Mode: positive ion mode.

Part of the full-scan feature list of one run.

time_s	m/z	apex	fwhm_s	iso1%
42	146.165	2.6e2	4	13
43	223.987	5.2e2	4	-
43	111.010	2.9e2	4	-
43	112.007	2.8e2	4	-
43	128.020	1.9e2	5	-
43	151.036	1.6e2	4	-
43	200.971	3.8e2	4	-
43	182.962	3.1e2	4	-
43	198.939	2.9e2	4	20
43	225.987	2.1e2	3	19
43	224.990	1.8e2	3	-
43	640.864	1.7e2	3	61
43	125.986	1.6e2	4	-
43	202.971	1.5e2	4	-
44	114.988	1.7e2	4	-
45	114.101	3.8e2	3	-
45	131.127	3.6e2	5	-
46	320.860	8.7e2	2	-
47	542.715	1.3e3	3	-
47	544.715	7.5e2	3	-
47	1052.420	3.2e2	2	-
47	878.546	2.3e2	3	-
47	1228.293	1.7e2	2	-
47	290.842	3.1e3	3	-
47	206.880	1.9e3	3	-
47	292.844	1.1e3	3	-
47	458.758	1.0e3	3	-
47	716.590	9.0e2	3	-
47	632.635	8.4e2	3	-
47	380.759	7.8e2	2	-
47	208.885	6.3e2	3	-
47	718.587	6.3e2	2	-
47	634.633	6.1e2	2	-
47	800.547	5.9e2	3	-
47	460.758	5.4e2	3	-
47	722.556	3.9e2	2	-
47	550.676	3.3e2	4	-
47	808.510	3.0e2	2	-
47	890.471	2.9e2	2	-
47	1060.380	2.1e2	2	-
47	546.713	2.1e2	3	-
47	636.630	1.9e2	2	-
47	291.850	1.5e2	2	-
48	122.923	1.2e3	4	-
48	548.680	5.6e2	3	-
48	124.924	2.4e2	4	-
48	756.553	2.0e2	2	-
48	251.030	6.3e2	3	-
48	616.641	1.6e2	5	-
49	181.960	9.9e2	2	-
49	112.896	5.9e2	2	-
49	114.894	2.7e2	2	-
49	213.072	2.0e2	4	-
49	222.986	9.2e2	2	-
49	210.972	2.1e2	3	-
50	185.033	8.0e2	2	-
50	222.029	2.7e2	2	-
50	147.075	3.0e2	3	-
50	174.895	2.1e2	6	-
50	240.865	2.0e2	2	-
50	184.074	1.9e2	3	-
50	310.824	1.5e2	4	-
51	104.100	6.8e2	5	-
51	130.047	4.7e2	5	12
51	148.060	3.3e2	7	-
54	353.078	2.0e2	2	-
55	116.066	5.5e2	3	-
55	516.992	2.2e2	5	-
55	859.096	1.8e2	2	-
56	382.074	6.7e2	3	-
56	383.074	5.4e2	3	-
56	263.012	4.8e2	5	10
56	723.171	4.6e2	2	-
56	244.090	4.1e2	2	-
56	783.191	3.0e2	2	-
56	261.033	2.9e2	3	-
56	325.106	2.7e2	2	15
56	490.164	2.5e2	3	23
56	543.112	2.1e2	4	-
56	279.044	2.1e2	2	-
56	448.157	1.9e2	2	-
56	127.039	1.9e2	3	-
56	1065.278	1.8e2	2	-
56	837.110	1.6e2	2	-
56	664.096	4.6e2	3	-
56	124.039	1.6e2	2	-
56	177.039	1.5e2	2	-
78	118.086	1.5e2	3	-
87	179.048	2.8e2	8	10
87	308.075	1.9e3	6	-
87	309.091	5.0e2	8	-
88	310.086	2.6e2	8	14
96	318.036	1.5e2	10	17
98	118.032	3.0e2	9	9
98	332.991	1.7e2	5	-
107	141.959	1.5e2	61	-
110	332.127	7.9e2	3	17
113	307.074	4.3e2	4	27
113	613.142	1.9e2	3	-
113	484.103	1.5e2	3	21
118	132.101	2.4e2	3	-
120	121.064	2.5e2	4	-
124	132.101	2.4e2	3	14
127	158.962	1.5e2	29	-
130	180.088	1.8e2	3	13
132	691.088	1.6e2	6	-
133	294.095	2.3e3	4	15
133	667.132	2.2e3	4	30
133	747.084	5.7e2	4	30
133	960.212	2.5e2	3	34
133	132.329	2.2e2	3	-
134	132.041	1.8e3	4	-
134	374.049	7.3e2	4	-
134	1040.165	4.3e2	3	40
134	133.052	2.6e2	5	-
134	134.045	2.5e2	4	10
134	1120.121	1.7e2	3	-
134	1413.191	1.5e2	4	63
134	1095.085	1.4e2	5	98
134	689.076	1.4e2	5	-
135	315.996	1.6e2	6	-
136	427.967	1.7e2	8	24
136	348.014	1.5e2	8	-
137	347.006	2.3e2	5	-
138	538.111	3.7e2	3	28
141	146.061	2.0e2	3	-
144	226.068	5.2e2	3	-
144	209.045	1.7e2	2	-
145	210.073	2.8e2	3	17
153	240.048	3.1e2	3	-
154	120.079	4.5e2	4	14
164	125.022	2.7e2	2	9
174	192.141	2.0e2	3	-
193	188.069	4.8e2	3	19
200	422.015	1.9e2	4	42
200	207.054	9.9e2	2	-
200	369.104	7.3e2	3	20
200	414.151	7.1e2	3	22
200	252.106	5.8e2	3	17
200	130.064	3.6e2	4	14
200	817.146	2.1e2	2	42
200	862.194	2.0e2	2	55
200	208.063	1.9e2	3	-
201	202.125	2.6e2	3	-
205	207.062	2.4e2	3	17
209	249.084	2.8e2	3	15
213	279.131	2.1e2	3	-
223	773.184	3.3e2	5	-
224	741.202	8.7e2	3	36
224	595.146	2.3e2	3	33
224	433.102	1.6e2	3	-
229	665.097	2.9e2	3	31
229	411.078	2.1e2	4	-
229	425.074	1.7e2	4	-
229	409.103	1.4e2	3	20
229	225.070	1.2e3	4	-
229	208.070	3.8e2	3	-
229	664.088	3.8e2	2	-
229	635.136	3.2e2	3	-
229	440.030	3.1e2	4	-
229	386.113	3.0e2	3	-
229	795.209	2.8e2	3	-
229	404.146	2.6e2	3	-
229	607.125	2.5e2	2	65
229	827.143	2.5e2	3	43
229	790.250	2.5e2	3	40
229	441.036	2.3e2	3	30
229	387.120	2.2e2	3	20
229	226.080	2.0e2	3	-
229	224.068	1.8e2	5	-
229	826.139	1.7e2	3	-
231	399.113	7.7e2	3	21
231	532.983	1.6e2	3	-
232	160.076	3.6e2	3	-
232	757.195	1.7e2	3	-
233	310.158	4.8e2	3	24
238	207.062	7.2e2	3	-
238	404.147	5.1e2	3	20
238	225.074	4.3e2	3	-
238	440.031	2.3e2	3	-
238	441.036	1.8e2	3	-
238	425.074	1.7e2	3	-
238	757.195	1.3e3	3	40
240	207.137	2.4e2	3	13
250	172.096	1.7e2	3	-
255	595.148	9.5e2	4	33
255	162.055	1.6e2	3	13
260	235.552	1.9e2	2	-
264	443.288	1.7e2	4	20
266	399.112	5.3e2	3	23
266	160.075	3.8e2	5	17
266	130.065	1.7e2	4	-
267	237.066	4.7e2	3	16
275	579.153	1.7e3	4	32
275	433.101	7.9e2	4	24
292	365.040	1.5e2	9	23
292	1075.127	7.5e2	4	48
292	340.073	6.7e2	4	-
292	341.079	3.6e2	4	-
292	698.172	3.0e2	4	43
